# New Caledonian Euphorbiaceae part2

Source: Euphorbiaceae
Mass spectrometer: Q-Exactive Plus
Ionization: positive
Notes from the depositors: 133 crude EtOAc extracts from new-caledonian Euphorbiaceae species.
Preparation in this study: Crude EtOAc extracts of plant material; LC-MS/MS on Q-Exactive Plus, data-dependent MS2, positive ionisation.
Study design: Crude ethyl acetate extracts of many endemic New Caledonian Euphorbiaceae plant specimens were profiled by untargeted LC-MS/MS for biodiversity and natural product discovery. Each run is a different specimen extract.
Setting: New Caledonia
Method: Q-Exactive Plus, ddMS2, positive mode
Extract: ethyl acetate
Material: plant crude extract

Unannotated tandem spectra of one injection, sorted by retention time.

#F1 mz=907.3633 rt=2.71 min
#m/z	Intensität
215.106	3.94
333.133	10.89
353.137	2.95
371.150	4.17
385.165	9.67
389.160	3.96
403.174	3.49
447.165	28.12
448.169	5.46
465.176	100.00
466.180	16.16

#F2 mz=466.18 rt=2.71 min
#m/z	Intensität
64.035	29.60
64.039	14.49
193.123	6.20
206.055	5.32
215.105	24.73
216.108	6.21
253.123	9.73
333.132	46.03
334.135	19.82
353.137	18.87
354.141	5.31
371.147	20.01
385.164	37.91
386.167	18.28
389.158	12.23
390.162	5.85
403.174	11.79
419.166	10.92
447.164	100.00
448.168	60.55
449.167	5.72
466.178	74.20

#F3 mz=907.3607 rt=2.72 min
#m/z	Intensität
215.105	4.53
333.132	12.34
334.137	2.57
353.137	2.70
371.147	4.71
385.163	9.72
386.167	3.47
389.160	4.20
403.174	3.24
447.164	30.15
448.168	10.74
465.174	100.00
466.178	38.13
467.180	4.94

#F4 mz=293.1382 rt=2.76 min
#m/z	Intensität
79.055	4.14
81.070	13.73
91.054	7.13
95.049	14.86
107.049	11.64
109.065	64.50
111.044	9.14
114.091	6.38
123.080	4.24
127.075	13.88
137.060	61.52
138.063	4.40
139.075	68.46
151.075	23.79
155.070	100.00
156.073	5.67
167.070	4.43
179.070	7.15
189.091	4.88
257.117	4.72
275.127	4.70
293.137	9.00

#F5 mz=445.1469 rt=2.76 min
#m/z	Intensität
83.011	1.75
109.065	1.39
114.092	8.08
137.060	1.58
165.091	1.51
234.086	4.80
341.135	17.91
385.125	67.29
386.129	13.05
445.146	100.00

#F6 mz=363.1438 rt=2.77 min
#m/z	Intensität
69.034	52.83
95.050	59.81
97.065	45.75
105.070	39.38
109.065	47.24
119.086	39.11
121.065	45.31
123.044	46.22
131.086	42.02
135.080	65.14
137.060	88.96
145.065	38.94
147.080	100.00
157.101	54.39
159.080	66.60
163.075	55.37
185.096	59.67
193.086	59.52
211.112	59.03
213.091	45.12
225.127	49.41
253.122	54.44

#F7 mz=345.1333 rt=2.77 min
#m/z	Intensität
69.034	47.56
95.049	46.00
97.029	45.68
97.065	49.83
121.065	51.42
131.085	38.62
137.060	41.85
147.080	87.79
157.101	42.75
159.080	55.66
173.060	39.87
175.075	100.00
185.060	42.48
185.096	57.47
193.086	40.70
197.096	37.08
203.070	56.64
213.091	48.12
225.127	50.88
235.112	36.87
253.122	55.08
281.117	36.16

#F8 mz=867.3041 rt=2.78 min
#m/z	Intensität
341.135	5.11
385.125	21.58
386.129	2.90
445.147	100.00
446.150	16.58

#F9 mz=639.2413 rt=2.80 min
#m/z	Intensität
114.092	2.24
189.052	15.36
205.047	30.08
206.052	2.55
234.085	6.70
363.120	4.12
364.124	2.72
379.114	9.69
381.129	3.97
382.137	34.62
383.143	13.12
394.138	33.33
395.144	7.21
397.125	33.40
398.126	2.46
411.142	10.16
412.149	100.00
413.151	21.46
425.156	10.18
427.133	2.47
442.158	7.16
639.240	24.40

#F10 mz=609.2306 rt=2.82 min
#m/z	Intensität
175.036	3.22
189.052	2.36
234.085	6.32
311.294	2.39
363.120	6.56
364.126	2.15
365.134	2.44
367.115	3.73
379.115	8.95
381.131	5.59
382.138	22.99
383.145	9.83
394.138	27.20
395.142	5.83
397.125	30.40
398.130	3.63
411.141	7.48
412.149	100.00
413.153	19.27
425.158	3.53
609.229	17.99

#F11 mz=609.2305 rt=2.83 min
#m/z	Intensität
189.052	3.95
234.086	3.50
311.294	5.02
363.119	7.45
364.127	4.28
367.115	3.55
379.115	11.93
380.120	2.49
381.129	5.34
382.138	24.00
383.144	13.89
393.130	3.16
394.138	32.59
395.143	10.55
397.125	32.74
398.128	9.94
411.141	5.72
412.149	100.00
413.152	41.04
414.157	5.59
425.156	2.68
609.230	16.81

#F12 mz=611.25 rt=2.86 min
#m/z	Intensität
159.042	6.63
189.052	100.00
190.056	5.18
203.068	49.95
204.074	8.64
217.083	38.16
233.078	5.74
311.294	5.21
369.129	3.43
383.144	7.18
399.140	15.25
413.156	25.07
414.164	42.02
415.168	8.23
611.244	14.15

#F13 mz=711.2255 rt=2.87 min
#m/z	Intensität
65.915	2.12
65.918	2.38
114.091	2.54
147.044	2.77
341.134	2.48
349.089	100.00
350.094	11.62
385.125	23.17
386.126	2.22
403.132	5.49
549.172	22.35
550.174	6.09
711.224	33.67

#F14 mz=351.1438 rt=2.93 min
#m/z	Intensität
81.070	23.88
95.050	30.57
109.065	71.53
121.065	78.32
127.075	27.25
137.060	78.42
143.086	47.02
151.075	29.25
155.070	100.00
171.080	42.48
177.055	30.93
179.070	42.16
191.070	36.62
197.081	30.66
199.075	45.87
209.098	23.43
211.112	31.15
227.107	46.22
255.102	29.57
257.117	64.31
273.112	28.44
287.128	23.85

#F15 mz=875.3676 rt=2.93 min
#m/z	Intensität
215.104	2.18
355.151	4.91
373.163	4.84
387.178	4.24
405.188	10.44
431.167	4.62
449.178	100.00
450.181	16.80

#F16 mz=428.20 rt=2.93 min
#m/z	Intensität
59.050	100.00
60.053	3.96
95.049	3.42
109.065	4.75
137.060	11.65
143.086	11.70
155.070	4.44
163.076	3.62
171.081	6.11
179.071	3.86
199.076	15.20
199.113	4.07
201.091	5.43
211.112	4.60
213.090	4.65
215.108	3.75
225.128	3.52
227.106	10.46
229.122	4.40
237.091	4.36
255.101	11.76
257.117	14.40

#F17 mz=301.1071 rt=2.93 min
#m/z	Intensität
79.055	30.71
83.013	47.12
97.065	52.78
135.044	28.76
159.081	42.09
161.060	53.81
177.055	40.21
181.101	36.50
185.096	37.79
197.060	40.82
199.076	33.91
199.112	38.43
201.091	35.64
209.096	100.00
211.112	40.70
213.055	29.44
213.091	38.62
227.107	75.83
237.091	89.31
255.102	91.94
283.096	29.64
301.107	28.17

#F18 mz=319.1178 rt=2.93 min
#m/z	Intensität
97.065	34.69
109.065	23.05
159.080	24.27
161.060	39.28
163.039	34.77
171.081	27.95
173.060	22.86
181.101	24.07
185.097	28.27
197.060	66.99
199.112	42.41
201.091	33.86
203.070	25.37
209.096	77.59
211.112	62.65
213.055	38.31
227.107	78.76
237.091	52.49
245.117	22.96
255.101	100.00
273.112	52.78
283.096	24.45

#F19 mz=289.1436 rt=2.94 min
#m/z	Intensität
69.071	4.16
143.086	7.13
155.085	2.35
157.101	2.64
169.066	2.69
169.101	4.28
171.080	5.09
183.117	7.14
187.075	3.65
187.112	2.33
197.096	6.56
200.120	40.14
201.124	6.52
211.112	8.30
215.107	4.42
219.066	3.48
229.122	14.31
243.138	2.75
257.117	100.00
258.121	14.64
271.132	2.81
289.144	21.75

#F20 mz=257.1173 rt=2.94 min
#m/z	Intensität
59.050	4.51
64.096	2.93
135.044	2.57
143.086	6.25
154.078	2.42
155.086	5.37
157.102	2.43
159.080	3.11
169.101	5.07
171.081	4.12
183.117	7.50
187.039	2.83
193.102	2.44
196.089	3.34
197.096	8.35
199.076	6.04
211.112	10.29
215.071	3.38
215.106	2.97
224.083	5.97
239.107	10.59
257.117	100.00

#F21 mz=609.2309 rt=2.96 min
#m/z	Intensität
159.041	29.37
175.036	7.45
189.051	3.06
205.047	2.58
234.086	7.17
245.078	2.08
311.294	9.42
363.120	8.53
367.114	3.46
379.113	7.78
381.134	2.69
382.138	15.83
383.145	8.28
394.139	27.03
395.141	2.54
397.126	31.13
398.130	2.67
411.142	2.09
412.149	100.00
413.154	19.93
425.154	2.42
609.231	14.20

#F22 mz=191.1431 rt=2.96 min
#m/z	Intensität
67.055	10.79
71.050	27.08
85.065	11.60
93.070	9.86
95.050	11.33
95.086	13.48
97.065	9.56
105.070	17.19
107.086	52.39
109.065	15.70
109.101	79.25
121.101	42.68
123.081	16.22
131.086	43.09
133.101	32.54
135.080	52.15
145.101	13.24
147.117	23.00
149.096	11.76
149.132	17.09
173.132	55.42
191.143	100.00

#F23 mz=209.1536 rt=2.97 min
#m/z	Intensität
57.071	6.15
93.070	6.79
95.086	7.17
107.086	11.27
109.065	100.00
109.101	10.21
110.068	6.11
121.065	9.12
121.101	7.26
123.081	12.68
133.101	7.90
135.080	23.18
149.060	7.45
149.132	6.49
151.112	23.11
153.091	7.23
173.132	9.57
185.928	10.44
186.927	10.38
191.143	31.08
203.938	21.02
209.153	11.93

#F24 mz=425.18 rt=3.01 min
#m/z	Intensität
59.050	46.75
64.030	100.00
105.034	12.87
114.092	24.34
161.059	6.07
177.054	7.14
179.069	8.37
179.106	6.83
191.070	7.21
191.105	7.26
215.108	7.29
273.769	6.33
346.097	6.18

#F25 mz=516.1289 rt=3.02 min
#m/z	Intensität
69.070	61.72
81.070	11.10
109.101	13.18
114.091	26.44
123.117	53.08
151.112	100.00
152.115	9.83
157.966	10.48
169.965	13.09
175.976	10.67
185.961	11.43
186.968	10.85
197.961	17.76
198.969	13.43
200.984	10.58
215.971	33.20
216.978	17.05
224.049	11.07
234.990	41.19
282.054	13.51
289.000	23.47
385.092	9.57

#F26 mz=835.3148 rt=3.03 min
#m/z	Intensität
175.037	7.26
205.047	100.00
206.050	6.02
218.055	3.93
249.073	3.76
412.150	7.50
413.153	3.36
415.135	12.56
425.156	35.57
426.160	5.52
429.151	19.78
430.153	2.69
455.166	5.28

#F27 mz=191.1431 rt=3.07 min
#m/z	Intensität
61.011	15.58
69.034	10.02
69.070	7.57
93.070	7.48
95.086	16.28
105.070	8.07
105.963	14.20
107.086	20.04
109.101	10.38
121.101	17.50
131.086	15.98
133.101	14.54
135.080	15.39
135.117	14.16
145.101	9.07
147.117	7.18
149.096	10.57
149.133	10.00
150.951	13.94
163.112	7.81
173.132	38.16
191.143	100.00

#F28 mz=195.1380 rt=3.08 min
#m/z	Intensität
55.935	9.79
57.071	18.35
61.011	11.79
79.055	64.55
81.070	11.56
83.050	19.23
90.948	18.19
93.070	69.92
97.065	11.07
105.917	12.52
107.049	13.51
107.086	31.20
118.925	28.74
125.060	21.44
133.101	9.16
135.117	100.00
136.120	9.48
136.935	13.76
139.075	11.11
149.132	15.23
166.995	13.53
177.127	9.12

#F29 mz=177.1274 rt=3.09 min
#m/z	Intensität
67.055	8.46
79.055	20.98
81.070	17.58
91.055	21.20
93.070	42.46
95.086	8.44
105.070	11.05
107.086	33.98
117.070	12.68
119.086	9.60
121.065	9.20
121.101	13.83
128.951	13.75
131.085	17.02
133.101	52.25
134.104	9.17
135.080	8.97
135.117	41.14
145.028	15.59
149.132	26.61
159.117	25.98
177.127	100.00

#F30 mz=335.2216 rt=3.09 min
#m/z	Intensität
81.070	24.65
93.070	38.23
95.086	29.88
105.070	43.87
107.086	40.48
119.086	41.94
121.065	96.34
123.080	23.24
131.085	22.03
133.101	43.99
135.080	56.15
135.116	23.74
137.096	13.02
145.101	25.34
147.117	100.00
151.075	32.89
161.095	19.43
187.111	27.76
197.133	30.76
199.148	26.66
269.188	23.14
335.219	28.10

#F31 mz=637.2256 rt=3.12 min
#m/z	Intensität
65.911	4.02
65.916	10.17
72.095	4.67
255.066	4.93
266.301	4.93
311.294	30.22
395.109	5.13
410.133	43.55
411.136	8.69
425.118	29.05
440.143	100.00
441.148	8.83
637.220	9.25

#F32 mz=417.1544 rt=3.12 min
#m/z	Intensität
107.049	4.06
123.044	2.06
131.049	4.86
145.065	2.35
156.055	2.21
163.075	6.61
167.070	100.00
168.073	2.48
173.059	21.47
174.062	2.44
181.049	55.13
182.053	7.70
191.070	33.01
205.086	9.34
233.081	2.49
235.096	3.98
311.293	2.93

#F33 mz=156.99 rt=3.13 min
#m/z	Intensität
53.940	4.24
72.938	2.44
74.938	14.09
78.997	16.63
92.948	3.89
97.008	27.20
106.992	100.00
110.071	3.59
113.964	2.29
115.964	49.17
116.005	2.59
125.003	95.02
126.955	5.85
133.950	2.53
133.975	7.68

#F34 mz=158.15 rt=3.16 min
#m/z	Intensität
55.935	58.98
72.938	9.89
73.945	6.67
76.933	4.57
78.997	19.07
88.969	12.17
89.940	5.30
90.948	14.07
97.008	24.46
102.092	9.52
106.992	100.00
107.951	14.03
114.972	8.86
117.935	8.41
117.960	15.88
125.002	84.81
125.961	5.72
128.951	87.40
135.945	41.82
146.961	22.75
153.956	12.18
158.154	22.67

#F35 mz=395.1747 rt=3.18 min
#m/z	Intensität
57.070	2.24
96.081	2.58
98.097	100.00
99.100	5.02
182.154	16.28
294.089	2.20
311.117	50.39
312.119	6.99
395.174	3.10

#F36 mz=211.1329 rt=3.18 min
#m/z	Intensität
67.055	37.08
69.070	30.22
81.070	97.36
91.055	34.40
93.070	26.88
95.086	52.59
97.065	29.66
105.070	56.30
107.086	29.83
109.101	69.43
111.081	25.98
119.086	80.18
121.101	51.51
123.080	38.01
123.117	51.17
133.101	44.68
135.117	43.73
137.096	77.20
147.117	100.00
157.101	36.69
175.112	28.47
175.148	39.48

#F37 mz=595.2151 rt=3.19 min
#m/z	Intensität
63.901	8.14
63.905	14.83
89.060	1.99
233.078	28.69
341.135	27.59
342.137	1.83
385.125	90.23
386.128	14.12
403.137	4.43
595.215	100.00

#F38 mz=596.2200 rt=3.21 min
#m/z	Intensität
89.060	7.55
134.044	3.74
167.070	6.77
209.791	4.02
233.079	28.56
276.019	3.92
292.259	3.73
339.124	5.43
341.134	26.93
342.139	7.37
385.125	100.00
386.129	31.57
425.153	4.52
596.215	54.93

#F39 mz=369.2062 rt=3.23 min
#m/z	Intensität
65.019	24.48
93.070	11.08
105.070	13.62
109.065	28.66
117.070	6.67
125.060	100.00
131.086	12.93
137.060	7.07
143.086	12.67
145.101	22.13
153.054	83.15
155.070	20.94
155.085	14.28
157.101	7.53
169.101	12.23
171.117	14.23
183.117	7.32
185.132	13.18
187.148	13.62
197.132	13.12
211.148	17.85
215.144	7.31

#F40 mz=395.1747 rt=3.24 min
#m/z	Intensität
57.071	2.16
63.898	2.04
96.081	2.54
98.097	100.00
99.100	4.72
182.154	17.09
183.158	2.03
294.089	2.60
311.117	54.98
312.120	6.29
395.174	2.65

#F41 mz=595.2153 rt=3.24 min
#m/z	Intensität
89.060	3.17
105.034	13.61
114.091	2.72
117.088	2.49
139.953	2.61
167.070	6.74
195.910	2.93
217.084	3.10
225.956	5.14
233.078	21.50
240.801	2.85
249.955	4.05
261.955	3.82
311.971	6.29
329.982	3.69
341.135	25.12
385.125	100.00
386.126	13.43
595.215	92.19

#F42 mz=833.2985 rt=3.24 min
#m/z	Intensität
65.919	2.03
175.036	100.00
176.040	5.38
205.047	15.03
415.136	4.05
429.152	4.38
439.135	4.89
440.142	5.29
453.151	11.28
454.155	2.12
635.207	2.11
833.298	2.12

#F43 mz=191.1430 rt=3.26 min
#m/z	Intensität
61.011	20.43
67.055	19.31
71.050	36.82
81.070	13.82
85.065	17.63
93.070	15.14
95.086	16.35
105.070	25.27
105.963	21.81
107.086	86.82
109.101	77.05
121.101	73.63
123.080	20.42
131.086	45.70
133.101	44.53
135.080	28.81
145.101	17.93
147.117	36.47
149.132	26.20
150.951	18.87
173.132	57.23
191.143	100.00

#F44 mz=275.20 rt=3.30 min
#m/z	Intensität
55.055	19.64
67.055	26.64
69.071	19.17
79.055	21.35
81.070	46.97
83.086	16.69
91.055	44.24
93.070	37.13
95.086	31.01
105.070	79.88
107.086	37.33
109.101	18.77
119.086	73.97
121.101	22.53
131.085	28.47
133.101	100.00
135.116	16.21
145.101	33.35
147.117	65.14
159.117	28.56
161.132	20.57
275.200	96.19

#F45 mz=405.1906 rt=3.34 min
#m/z	Intensität
105.070	3.26
107.049	9.43
131.049	8.86
133.065	6.59
137.060	3.52
145.065	2.24
147.044	2.06
151.075	2.68
153.055	2.09
161.060	13.39
163.075	15.11
167.070	100.00
168.076	10.65
175.075	2.36
181.086	4.40
187.075	2.05
193.086	18.30
219.101	2.76

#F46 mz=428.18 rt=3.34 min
#m/z	Intensität
50.940	4.06
65.919	5.23
67.012	3.68
98.985	4.60
114.092	4.38
121.029	7.41
151.131	4.36
189.052	46.45
190.056	34.32
253.126	6.12
281.323	4.10
333.190	8.77
351.203	5.30
372.396	4.36
412.148	28.75
413.149	8.08
428.176	100.00

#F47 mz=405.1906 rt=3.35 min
#m/z	Intensität
103.054	2.47
105.070	3.28
107.049	8.32
131.049	9.42
133.065	6.77
137.060	2.40
145.065	2.13
151.075	2.72
161.060	13.05
162.063	2.58
163.075	13.05
164.079	3.45
167.070	100.00
168.074	19.41
175.075	2.14
181.086	3.85
193.086	16.27
194.089	3.74
219.101	2.76

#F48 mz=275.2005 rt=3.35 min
#m/z	Intensität
55.055	21.77
67.055	29.39
69.070	21.78
79.055	22.39
81.070	44.85
91.055	37.33
93.070	35.25
95.086	29.54
105.070	65.33
107.086	34.67
109.101	16.78
119.086	67.82
121.101	21.80
131.086	24.00
133.101	100.00
145.101	29.91
147.117	60.74
149.096	16.47
159.117	21.34
161.132	18.23
163.112	16.78
275.200	76.03

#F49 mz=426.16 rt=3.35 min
#m/z	Intensität
189.052	100.00
190.057	9.37
393.130	4.39
411.141	29.49
412.146	10.28
426.164	3.64

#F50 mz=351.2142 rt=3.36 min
#m/z	Intensität
61.011	5.16
79.022	18.18
81.070	10.86
91.054	5.85
93.070	6.56
97.065	5.62
116.865	4.68
119.085	4.75
133.102	6.08
186.782	4.95
191.104	8.37
206.125	4.58
221.152	5.45
235.044	5.26
263.941	6.44
273.926	10.50
351.214	100.00

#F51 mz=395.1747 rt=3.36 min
#m/z	Intensität
57.070	2.16
96.081	3.09
98.097	100.00
99.100	3.99
182.154	15.99
183.157	2.27
294.091	2.30
311.117	52.25
312.120	7.36

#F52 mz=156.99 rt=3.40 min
#m/z	Intensität
53.940	4.80
74.938	14.15
78.997	17.09
92.948	4.16
97.008	26.61
106.992	99.12
110.071	3.08
113.964	2.11
115.964	48.36
125.003	100.00
126.955	5.85
133.950	2.80
133.975	7.33

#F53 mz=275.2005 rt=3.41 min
#m/z	Intensität
55.055	23.39
67.055	27.59
69.070	30.62
79.055	27.61
81.070	43.21
83.086	18.82
91.055	50.44
93.070	37.99
95.086	31.57
105.070	81.20
107.086	39.75
109.101	21.08
119.086	79.39
121.101	28.17
133.101	96.97
145.101	34.01
147.117	81.01
149.096	18.26
159.117	36.30
161.132	21.74
226.893	17.91
275.200	100.00

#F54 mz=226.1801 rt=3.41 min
#m/z	Intensität
55.055	23.79
57.071	22.09
67.055	23.40
69.070	27.42
71.086	12.46
81.070	67.63
83.086	78.08
93.070	22.07
95.086	52.98
97.065	18.41
97.101	50.15
100.076	16.88
107.086	41.77
109.101	12.66
111.081	16.54
114.091	15.65
121.101	38.45
124.112	17.19
163.148	54.30
180.174	100.00
181.177	13.29
226.180	31.18

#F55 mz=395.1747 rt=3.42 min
#m/z	Intensität
57.071	2.58
64.964	3.69
98.097	100.00
99.100	5.40
182.154	16.77
294.090	2.24
311.117	51.51
312.120	6.04
395.173	3.71

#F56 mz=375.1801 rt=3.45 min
#m/z	Intensität
103.054	4.55
107.050	7.08
131.049	17.82
133.065	6.27
135.080	6.22
137.060	100.00
138.063	7.06
151.075	5.05
161.060	3.88
163.075	34.50
164.079	2.50
167.070	36.87
168.078	11.12
175.075	4.77
193.086	4.03
219.101	2.46

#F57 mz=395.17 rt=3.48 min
#m/z	Intensität
57.070	2.63
98.097	100.00
99.100	4.57
159.042	5.02
182.154	13.23
189.052	5.35
311.117	48.27
312.121	8.15

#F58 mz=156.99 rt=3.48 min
#m/z	Intensität
53.940	3.98
72.938	2.28
74.938	14.00
78.997	17.38
92.948	3.75
97.008	26.42
106.992	100.00
110.071	3.35
115.964	47.29
125.003	98.44
126.955	5.55
133.950	2.30
133.974	7.57

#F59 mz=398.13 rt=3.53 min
#m/z	Intensität
69.034	3.56
101.060	2.08
103.055	10.57
105.034	40.26
106.037	4.00
131.049	100.00
132.052	16.44

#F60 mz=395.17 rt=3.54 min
#m/z	Intensität
66.017	2.06
98.097	100.00
99.100	6.84
131.049	5.11
182.154	16.35
294.089	2.56
311.117	55.57
312.121	6.66
395.173	2.40
